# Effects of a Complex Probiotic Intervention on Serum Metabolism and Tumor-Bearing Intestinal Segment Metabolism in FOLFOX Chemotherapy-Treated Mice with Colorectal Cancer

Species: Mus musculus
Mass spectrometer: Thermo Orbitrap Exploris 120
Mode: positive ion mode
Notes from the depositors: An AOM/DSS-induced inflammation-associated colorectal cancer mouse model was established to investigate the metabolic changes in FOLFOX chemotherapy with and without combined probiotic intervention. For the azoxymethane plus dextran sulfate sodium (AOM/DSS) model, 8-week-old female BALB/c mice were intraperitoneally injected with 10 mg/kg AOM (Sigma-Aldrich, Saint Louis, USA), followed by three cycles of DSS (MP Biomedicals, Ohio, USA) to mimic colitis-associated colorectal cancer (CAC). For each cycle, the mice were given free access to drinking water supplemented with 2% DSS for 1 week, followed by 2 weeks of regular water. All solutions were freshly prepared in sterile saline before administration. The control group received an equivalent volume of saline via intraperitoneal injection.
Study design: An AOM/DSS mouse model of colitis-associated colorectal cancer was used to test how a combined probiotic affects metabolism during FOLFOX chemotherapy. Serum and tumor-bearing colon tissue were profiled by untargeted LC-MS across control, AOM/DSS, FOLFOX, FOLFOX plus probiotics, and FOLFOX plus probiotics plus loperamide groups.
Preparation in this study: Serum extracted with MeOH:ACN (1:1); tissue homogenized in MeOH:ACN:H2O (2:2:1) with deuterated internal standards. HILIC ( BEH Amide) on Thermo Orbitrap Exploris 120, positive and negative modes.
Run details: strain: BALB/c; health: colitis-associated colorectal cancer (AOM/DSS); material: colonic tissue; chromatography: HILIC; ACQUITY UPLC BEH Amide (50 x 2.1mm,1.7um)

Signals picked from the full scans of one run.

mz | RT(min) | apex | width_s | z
526.387 | 2.05 | 2.2e6 | 3 | 1
332.218 | 2.05 | 2.2e6 | 6 | 1
393.225 | 2.05 | 1.4e6 | 7 | 1
286.201 | 2.05 | 5.4e5 | 3 | -
354.200 | 2.05 | 2.9e5 | 5 | -
214.118 | 2.05 | 2.5e5 | 14 | -
172.083 | 2.05 | 2.5e5 | 5 | -
357.188 | 2.05 | 2.3e5 | 8 | -
412.282 | 2.06 | 2.1e6 | 3 | 1
128.143 | 2.06 | 6.7e5 | 16 | -
374.290 | 2.06 | 3.9e5 | 3 | -
258.108 | 2.06 | 2.9e5 | 3 | -
536.371 | 2.06 | 2.7e5 | 5 | -
534.353 | 2.06 | 2.5e5 | 3 | -
512.371 | 2.07 | 1.8e6 | 3 | 1
385.343 | 2.07 | 8.1e5 | 3 | -
113.071 | 2.07 | 4.0e5 | 20 | -
162.066 | 2.07 | 3.3e5 | 17 | -
392.022 | 2.07 | 2.9e5 | 10 | -
562.350 | 2.07 | 2.6e5 | 3 | -
376.048 | 2.07 | 2.6e5 | 8 | -
257.150 | 2.07 | 2.4e5 | 3 | -
310.174 | 2.08 | 1.4e6 | 3 | -
326.148 | 2.08 | 1.2e6 | 3 | -
344.243 | 2.08 | 7.0e5 | 3 | -
213.160 | 2.08 | 5.1e5 | 3 | -
541.339 | 2.08 | 4.4e5 | 3 | -
273.048 | 2.08 | 3.2e5 | 4 | -
185.165 | 2.08 | 2.4e5 | 3 | -
171.092 | 2.08 | 2.3e5 | 14 | -
383.327 | 2.09 | 2.4e6 | 3 | 1
108.055 | 2.09 | 2.1e6 | 14 | 1
107.049 | 2.09 | 7.7e5 | 20 | -
70.029 | 2.09 | 7.7e5 | 16 | -
118.032 | 2.09 | 7.1e5 | 15 | -
190.012 | 2.09 | 5.0e5 | 4 | -
457.204 | 2.09 | 4.8e5 | 3 | -
276.134 | 2.09 | 4.2e5 | 2 | -
87.055 | 2.09 | 4.2e5 | 18 | -
88.050 | 2.09 | 4.2e5 | 20 | -
88.087 | 2.09 | 3.8e5 | 6 | -
199.108 | 2.09 | 3.2e5 | 9 | -
365.316 | 2.09 | 2.7e5 | 3 | -
123.055 | 2.09 | 2.4e5 | 22 | -
252.123 | 2.09 | 2.3e5 | 3 | -
281.149 | 2.11 | 3.1e6 | 5 | 1
152.057 | 2.11 | 3.1e6 | 4 | 1
349.096 | 2.11 | 1.5e6 | 3 | 1
426.321 | 2.11 | 1.3e6 | 4 | 1
316.309 | 2.11 | 7.9e5 | 2 | 2
409.199 | 2.11 | 6.4e5 | 7 | -
97.076 | 2.11 | 5.6e5 | 32 | -
174.038 | 2.11 | 5.3e5 | 4 | -
508.341 | 2.11 | 4.3e5 | 3 | -
129.066 | 2.11 | 3.9e5 | 20 | -
298.114 | 2.11 | 3.6e5 | 3 | -
331.015 | 2.11 | 3.4e5 | 3 | -
345.177 | 2.11 | 3.2e5 | 7 | -
146.092 | 2.11 | 3.1e5 | 13 | -
315.041 | 2.11 | 2.8e5 | 4 | -
103.131 | 2.11 | 2.7e5 | 11 | -
166.073 | 2.11 | 2.4e5 | 4 | -
358.259 | 2.12 | 2.6e6 | 3 | 1
512.335 | 2.12 | 1.8e6 | 3 | 1
342.239 | 2.12 | 1.4e6 | 5 | 1
293.059 | 2.12 | 1.2e6 | 4 | 1
283.090 | 2.12 | 3.5e5 | 3 | -
306.145 | 2.12 | 3.4e5 | 3 | -
299.064 | 2.12 | 3.4e5 | 3 | -
367.159 | 2.12 | 2.9e5 | 6 | -
274.274 | 2.13 | 8.5e5 | 15 | 1
362.207 | 2.13 | 7.8e5 | 4 | 1
381.311 | 2.13 | 7.8e5 | 3 | -
498.320 | 2.13 | 3.9e5 | 2 | -
168.065 | 2.13 | 3.7e5 | 16 | -
261.108 | 2.13 | 3.3e5 | 3 | -
139.915 | 2.13 | 3.0e5 | 16 | -
150.055 | 2.13 | 2.8e5 | 12 | -
315.081 | 2.13 | 2.7e5 | 4 | -
306.060 | 2.13 | 2.3e5 | 3 | -
112.050 | 2.14 | 2.2e6 | 8 | -
165.066 | 2.14 | 7.5e5 | 28 | -
113.046 | 2.14 | 4.0e5 | 18 | -
268.104 | 2.14 | 3.4e5 | 9 | -
359.327 | 2.14 | 2.4e5 | 3 | -
272.185 | 2.15 | 9.5e5 | 3 | -
200.128 | 2.15 | 6.5e5 | 13 | -
194.154 | 2.15 | 6.4e5 | 3 | -
230.139 | 2.15 | 6.2e5 | 14 | 1
275.124 | 2.15 | 5.9e5 | 3 | -
291.097 | 2.15 | 5.8e5 | 5 | -
148.039 | 2.15 | 4.5e5 | 16 | -
97.040 | 2.15 | 4.3e5 | 14 | -
123.941 | 2.15 | 3.6e5 | 16 | -
110.071 | 2.15 | 3.5e5 | 22 | -
88.076 | 2.15 | 3.1e5 | 14 | -
163.050 | 2.16 | 1.1e6 | 28 | -
345.144 | 2.16 | 1.0e6 | 3 | 1
456.332 | 2.16 | 3.6e5 | 5 | 1
341.129 | 2.16 | 3.3e5 | 4 | -
291.134 | 2.16 | 3.3e5 | 5 | -
340.137 | 2.16 | 2.8e5 | 3 | -
302.171 | 2.16 | 2.8e5 | 3 | -
74.060 | 2.16 | 2.6e5 | 20 | -
237.123 | 2.17 | 1.2e6 | 4 | -
258.054 | 2.17 | 3.3e5 | 8 | -
275.160 | 2.17 | 2.6e5 | 3 | -
397.306 | 2.17 | 2.4e5 | 5 | -
360.228 | 2.19 | 1.6e6 | 3 | 1
526.387 | 2.19 | 1.2e6 | 3 | -
330.227 | 2.19 | 7.1e5 | 3 | -
120.080 | 2.19 | 6.5e5 | 5 | -
329.182 | 2.19 | 4.7e5 | 9 | 1
538.387 | 2.19 | 3.8e5 | 3 | -
126.102 | 2.19 | 3.4e5 | 19 | -
412.306 | 2.19 | 2.9e5 | 4 | -
319.165 | 2.19 | 2.6e5 | 3 | -
512.174 | 2.20 | 1.5e6 | 4 | 1
509.160 | 2.20 | 1.4e6 | 3 | 1
357.152 | 2.20 | 5.1e5 | 5 | -
367.026 | 2.20 | 4.3e5 | 5 | -
525.134 | 2.20 | 3.8e5 | 3 | -
101.107 | 2.20 | 3.1e5 | 17 | -
534.155 | 2.20 | 2.8e5 | 4 | -
326.083 | 2.20 | 2.8e5 | 3 | -
245.090 | 2.20 | 2.4e5 | 5 | -
458.348 | 2.20 | 2.3e5 | 4 | -
155.129 | 2.21 | 3.0e6 | 25 | -
355.136 | 2.21 | 2.5e6 | 5 | 1
524.371 | 2.21 | 2.4e6 | 3 | 1
150.077 | 2.21 | 1.2e6 | 4 | -
582.413 | 2.21 | 9.8e5 | 3 | -
202.097 | 2.21 | 7.8e5 | 3 | -
185.071 | 2.21 | 5.2e5 | 3 | -
180.102 | 2.21 | 4.9e5 | 24 | -
144.065 | 2.21 | 4.2e5 | 6 | -
318.202 | 2.21 | 3.7e5 | 5 | -
277.154 | 2.21 | 3.6e5 | 5 | -
351.052 | 2.21 | 3.5e5 | 5 | -
136.062 | 2.22 | 3.0e6 | 10 | -
144.138 | 2.22 | 8.8e5 | 26 | 1
512.371 | 2.22 | 7.4e5 | 3 | -
402.285 | 2.22 | 6.6e5 | 3 | 1
493.281 | 2.22 | 5.5e5 | 3 | -
254.139 | 2.22 | 3.5e5 | 3 | -
149.071 | 2.22 | 3.1e5 | 28 | -
113.107 | 2.22 | 2.8e5 | 8 | -
196.144 | 2.22 | 2.7e5 | 13 | -
179.118 | 2.22 | 2.7e5 | 31 | -
510.356 | 2.23 | 5.9e5 | 3 | -
498.356 | 2.24 | 2.5e6 | 3 | 1
102.066 | 2.24 | 1.7e6 | 10 | -
88.087 | 2.24 | 1.6e6 | 3 | -
556.398 | 2.24 | 1.1e6 | 3 | -
221.095 | 2.24 | 7.1e5 | 5 | -
100.112 | 2.24 | 2.6e5 | 16 | -
258.170 | 2.25 | 1.1e6 | 4 | 1
346.259 | 2.25 | 5.8e5 | 3 | -
230.175 | 2.25 | 5.1e5 | 3 | -
482.325 | 2.25 | 4.5e5 | 4 | -
332.182 | 2.25 | 3.5e5 | 6 | -
484.340 | 2.25 | 3.5e5 | 3 | -
396.176 | 2.25 | 3.2e5 | 5 | 1
248.103 | 2.25 | 2.6e5 | 3 | -
428.301 | 2.25 | 2.4e5 | 4 | -
102.091 | 2.27 | 3.3e6 | 9 | 1
129.102 | 2.27 | 1.1e6 | 6 | 1
141.113 | 2.27 | 5.7e5 | 16 | -
107.967 | 2.27 | 5.5e5 | 17 | -
289.141 | 2.27 | 4.1e5 | 4 | -
207.113 | 2.27 | 3.9e5 | 4 | -
187.047 | 2.27 | 2.5e5 | 24 | -
217.118 | 2.27 | 2.3e5 | 4 | -
251.106 | 2.28 | 1.5e6 | 6 | 1
154.061 | 2.28 | 7.7e5 | 4 | -
140.118 | 2.28 | 7.1e5 | 16 | -
401.337 | 2.28 | 4.0e5 | 3 | -
87.092 | 2.28 | 2.8e5 | 10 | -
222.097 | 2.29 | 5.6e5 | 8 | -
399.321 | 2.29 | 3.7e5 | 3 | -
186.076 | 2.29 | 3.2e5 | 8 | -
114.102 | 2.29 | 2.3e5 | 3 | -
140.002 | 2.30 | 2.7e6 | 5 | -
204.086 | 2.30 | 1.0e6 | 6 | -
126.066 | 2.30 | 9.6e5 | 4 | -
70.065 | 2.30 | 9.1e5 | 4 | -
112.087 | 2.30 | 7.9e5 | 3 | -
118.122 | 2.30 | 7.6e5 | 3 | -
318.227 | 2.30 | 5.6e5 | 3 | -
74.071 | 2.30 | 4.7e5 | 3 | -
170.129 | 2.30 | 3.7e5 | 6 | -
409.306 | 2.30 | 3.7e5 | 3 | -
292.157 | 2.30 | 2.5e5 | 3 | -
260.053 | 2.31 | 2.0e6 | 7 | 1
177.102 | 2.31 | 1.5e6 | 3 | -
336.203 | 2.31 | 3.9e5 | 3 | -
328.223 | 2.32 | 1.3e6 | 6 | 1
182.027 | 2.32 | 8.8e5 | 4 | -
574.314 | 2.32 | 8.2e5 | 4 | 1
280.154 | 2.32 | 7.5e5 | 3 | -
572.298 | 2.32 | 6.9e5 | 5 | 1
339.373 | 2.32 | 4.0e5 | 5 | 1
139.098 | 2.32 | 3.4e5 | 5 | -
196.097 | 2.32 | 3.4e5 | 4 | -
280.103 | 2.32 | 3.2e5 | 9 | -
211.039 | 2.32 | 3.1e5 | 4 | -
176.029 | 2.32 | 2.8e5 | 3 | -
302.084 | 2.32 | 2.3e5 | 9 | -
332.243 | 2.33 | 1.8e6 | 3 | -
592.265 | 2.33 | 7.6e5 | 3 | 1
176.082 | 2.33 | 6.5e5 | 9 | -
334.179 | 2.33 | 5.8e5 | 3 | -
608.238 | 2.33 | 4.1e5 | 3 | -
304.087 | 2.33 | 2.5e5 | 7 | -
546.282 | 2.35 | 2.8e6 | 3 | 1
268.152 | 2.35 | 1.1e6 | 4 | -
162.112 | 2.35 | 6.3e5 | 4 | -
185.092 | 2.35 | 5.1e5 | 5 | -
85.028 | 2.35 | 4.6e5 | 4 | -
284.126 | 2.35 | 4.4e5 | 4 | -
373.281 | 2.35 | 4.2e5 | 3 | -
568.265 | 2.35 | 3.7e5 | 3 | -
85.030 | 2.35 | 3.1e5 | 4 | -
401.337 | 2.35 | 2.9e5 | 3 | -
385.274 | 2.35 | 2.6e5 | 3 | -
584.238 | 2.35 | 2.3e5 | 3 | -
217.166 | 2.36 | 2.7e6 | 3 | 1
621.304 | 2.36 | 1.5e6 | 3 | 1
638.330 | 2.36 | 1.5e6 | 3 | 1
159.055 | 2.36 | 9.3e5 | 5 | -
361.274 | 2.36 | 9.2e5 | 3 | -
643.286 | 2.36 | 7.9e5 | 3 | -
482.288 | 2.36 | 7.6e5 | 3 | 1
311.119 | 2.36 | 7.2e5 | 3 | -
356.183 | 2.36 | 6.7e5 | 3 | 1
187.096 | 2.36 | 6.2e5 | 4 | -
401.287 | 2.36 | 6.1e5 | 4 | -
603.293 | 2.36 | 5.9e5 | 3 | -
659.259 | 2.36 | 5.7e5 | 3 | -
580.361 | 2.36 | 5.2e5 | 3 | -
420.274 | 2.36 | 4.2e5 | 3 | -
562.255 | 2.36 | 4.0e5 | 3 | -
400.269 | 2.36 | 3.8e5 | 3 | -
346.180 | 2.36 | 3.8e5 | 3 | -
364.186 | 2.36 | 3.7e5 | 4 | -
327.093 | 2.36 | 3.7e5 | 3 | -
402.285 | 2.36 | 3.6e5 | 3 | -
645.303 | 2.36 | 3.4e5 | 3 | -
155.118 | 2.36 | 2.9e5 | 27 | -
184.073 | 2.37 | 2.3e6 | 6 | 1
238.093 | 2.37 | 1.5e6 | 4 | 1
146.117 | 2.37 | 1.5e6 | 3 | -
318.227 | 2.37 | 1.4e6 | 3 | -
522.283 | 2.37 | 1.2e6 | 3 | 1
260.075 | 2.37 | 7.6e5 | 4 | -
224.113 | 2.37 | 7.5e5 | 4 | -
326.146 | 2.37 | 7.4e5 | 3 | -
276.049 | 2.37 | 5.5e5 | 4 | -
308.196 | 2.37 | 5.1e5 | 3 | -
151.086 | 2.37 | 4.5e5 | 12 | -
262.119 | 2.37 | 3.9e5 | 3 | -
199.144 | 2.37 | 3.8e5 | 16 | -
623.318 | 2.37 | 3.5e5 | 3 | -
210.076 | 2.37 | 3.3e5 | 12 | -
206.102 | 2.37 | 3.2e5 | 4 | -
263.175 | 2.37 | 3.0e5 | 9 | -
318.059 | 2.37 | 2.3e5 | 7 | -
227.139 | 2.38 | 1.4e6 | 4 | 1
171.149 | 2.38 | 8.5e5 | 77 | -
161.071 | 2.38 | 6.6e5 | 11 | -
330.227 | 2.38 | 6.1e5 | 3 | -
298.097 | 2.38 | 6.0e5 | 22 | 1
160.097 | 2.38 | 5.8e5 | 3 | -
247.111 | 2.38 | 4.1e5 | 3 | -
552.330 | 2.38 | 3.4e5 | 3 | -
292.129 | 2.38 | 3.1e5 | 3 | -
353.122 | 2.38 | 2.4e5 | 7 | -
212.139 | 2.38 | 2.3e5 | 9 | -
259.069 | 2.39 | 8.2e5 | 11 | -
302.150 | 2.39 | 6.7e5 | 3 | -
261.144 | 2.39 | 5.9e5 | 3 | -
419.290 | 2.39 | 3.9e5 | 3 | -
175.086 | 2.39 | 3.1e5 | 5 | -
288.191 | 2.39 | 2.4e5 | 3 | -
225.207 | 2.39 | 2.3e5 | 34 | -
346.212 | 2.40 | 1.3e6 | 3 | -
266.139 | 2.40 | 1.2e6 | 3 | -
122.081 | 2.40 | 8.2e5 | 30 | -
128.082 | 2.40 | 7.7e5 | 22 | -
187.108 | 2.40 | 2.7e5 | 5 | -
164.074 | 2.40 | 2.4e5 | 3 | -
130.097 | 2.41 | 3.0e6 | 7 | 1
548.297 | 2.41 | 2.0e6 | 3 | 1
564.270 | 2.41 | 1.0e6 | 3 | 1
112.087 | 2.41 | 5.0e5 | 7 | -
99.055 | 2.41 | 4.3e5 | 30 | -
274.165 | 2.41 | 3.9e5 | 3 | -
246.134 | 2.41 | 3.6e5 | 23 | -
586.252 | 2.41 | 3.0e5 | 3 | -
259.101 | 2.41 | 3.0e5 | 3 | -
170.129 | 2.41 | 2.8e5 | 9 | -
156.113 | 2.41 | 2.7e5 | 7 | -
520.244 | 2.41 | 2.4e5 | 3 | -
111.091 | 2.41 | 2.3e5 | 36 | -
508.304 | 2.41 | 2.3e5 | 7 | -
84.081 | 2.42 | 1.6e6 | 20 | -
220.100 | 2.42 | 1.2e6 | 4 | 1
302.218 | 2.42 | 7.1e5 | 5 | -
168.025 | 2.42 | 5.0e5 | 14 | -
100.076 | 2.42 | 3.5e5 | 22 | -
104.992 | 2.42 | 3.5e5 | 18 | -
120.102 | 2.44 | 1.6e6 | 20 | -
256.140 | 2.44 | 1.4e6 | 7 | 1
159.168 | 2.44 | 3.5e5 | 28 | -
94.065 | 2.44 | 2.7e5 | 5 | -
180.978 | 2.44 | 2.6e5 | 7 | -
192.123 | 2.44 | 2.4e5 | 33 | -
161.103 | 2.44 | 2.4e5 | 12 | -
205.104 | 2.45 | 3.3e6 | 3 | -
601.335 | 2.45 | 2.3e6 | 3 | 1
170.081 | 2.45 | 2.2e6 | 5 | 1
217.097 | 2.45 | 1.8e6 | 4 | 1
145.072 | 2.45 | 9.7e5 | 3 | -
133.072 | 2.45 | 9.5e5 | 3 | -
432.395 | 2.45 | 9.5e5 | 3 | -
498.283 | 2.45 | 7.2e5 | 3 | -
118.122 | 2.45 | 5.8e5 | 4 | -
188.128 | 2.45 | 3.1e5 | 3 | -
206.117 | 2.45 | 3.0e5 | 3 | -
264.196 | 2.45 | 2.5e5 | 3 | -
583.324 | 2.46 | 3.0e6 | 3 | 1
72.081 | 2.46 | 1.8e6 | 17 | -
623.317 | 2.46 | 1.3e6 | 3 | -
89.107 | 2.46 | 9.8e5 | 16 | -
146.165 | 2.46 | 9.6e5 | 12 | -
90.091 | 2.46 | 8.7e5 | 5 | -
639.290 | 2.46 | 7.1e5 | 3 | -
228.083 | 2.46 | 6.7e5 | 3 | -
434.411 | 2.46 | 5.6e5 | 3 | -
316.259 | 2.46 | 5.3e5 | 3 | -
219.080 | 2.46 | 4.9e5 | 5 | -
418.259 | 2.46 | 3.3e5 | 3 | -
372.213 | 2.46 | 2.4e5 | 13 | -
399.260 | 2.46 | 2.3e5 | 5 | -
621.301 | 2.46 | 2.3e5 | 3 | -
244.154 | 2.47 | 3.3e6 | 3 | 1
112.050 | 2.47 | 3.0e6 | 4 | -
302.196 | 2.47 | 2.3e6 | 3 | 1
188.176 | 2.47 | 1.8e6 | 20 | -
114.066 | 2.47 | 1.7e6 | 32 | -
248.077 | 2.47 | 1.1e6 | 4 | 1
283.129 | 2.47 | 1.1e6 | 3 | -
256.097 | 2.47 | 6.8e5 | 4 | 1
210.050 | 2.47 | 6.6e5 | 4 | -
185.128 | 2.47 | 5.4e5 | 9 | -
270.058 | 2.47 | 4.5e5 | 3 | -
359.265 | 2.47 | 4.3e5 | 3 | -
111.016 | 2.47 | 4.2e5 | 12 | -
226.024 | 2.47 | 4.1e5 | 3 | -
190.086 | 2.47 | 3.7e5 | 3 | -
649.323 | 2.47 | 3.5e5 | 6 | 1
286.035 | 2.47 | 3.1e5 | 3 | -
173.165 | 2.47 | 3.0e5 | 5 | -
118.065 | 2.47 | 2.9e5 | 7 | -
114.091 | 2.47 | 2.9e5 | 12 | -
305.084 | 2.47 | 2.6e5 | 3 | -
211.107 | 2.47 | 2.4e5 | 7 | -
103.123 | 2.47 | 2.3e5 | 10 | -
410.410 | 2.48 | 2.6e6 | 3 | 1
103.054 | 2.48 | 1.5e6 | 3 | -
369.112 | 2.48 | 1.1e6 | 3 | 1
149.060 | 2.48 | 1.0e6 | 3 | -
85.076 | 2.48 | 7.1e5 | 8 | -
332.181 | 2.48 | 6.3e5 | 3 | -
131.049 | 2.48 | 6.3e5 | 3 | -
225.123 | 2.48 | 5.9e5 | 9 | -
371.124 | 2.48 | 5.9e5 | 3 | -
146.129 | 2.48 | 5.7e5 | 3 | -
264.054 | 2.48 | 5.5e5 | 4 | -
144.113 | 2.48 | 4.8e5 | 13 | -
302.064 | 2.48 | 4.3e5 | 7 | -
220.108 | 2.48 | 3.9e5 | 15 | -
128.095 | 2.48 | 3.8e5 | 7 | -
289.103 | 2.48 | 3.6e5 | 5 | -
282.027 | 2.48 | 3.6e5 | 3 | -
373.281 | 2.48 | 3.4e5 | 3 | -
186.112 | 2.48 | 3.3e5 | 5 | -
394.161 | 2.48 | 3.1e5 | 3 | -
370.137 | 2.48 | 3.0e5 | 4 | -
156.149 | 2.48 | 2.9e5 | 15 | -
286.089 | 2.48 | 2.8e5 | 6 | -
159.113 | 2.48 | 2.5e5 | 13 | -
395.291 | 2.48 | 2.4e5 | 5 | -
585.339 | 2.49 | 2.5e6 | 3 | 1
99.092 | 2.49 | 2.2e6 | 13 | -
205.061 | 2.49 | 1.9e6 | 14 | -
555.293 | 2.49 | 1.6e6 | 3 | -
567.190 | 2.49 | 1.0e6 | 3 | -
192.102 | 2.49 | 7.8e5 | 3 | -
589.172 | 2.49 | 7.3e5 | 3 | -
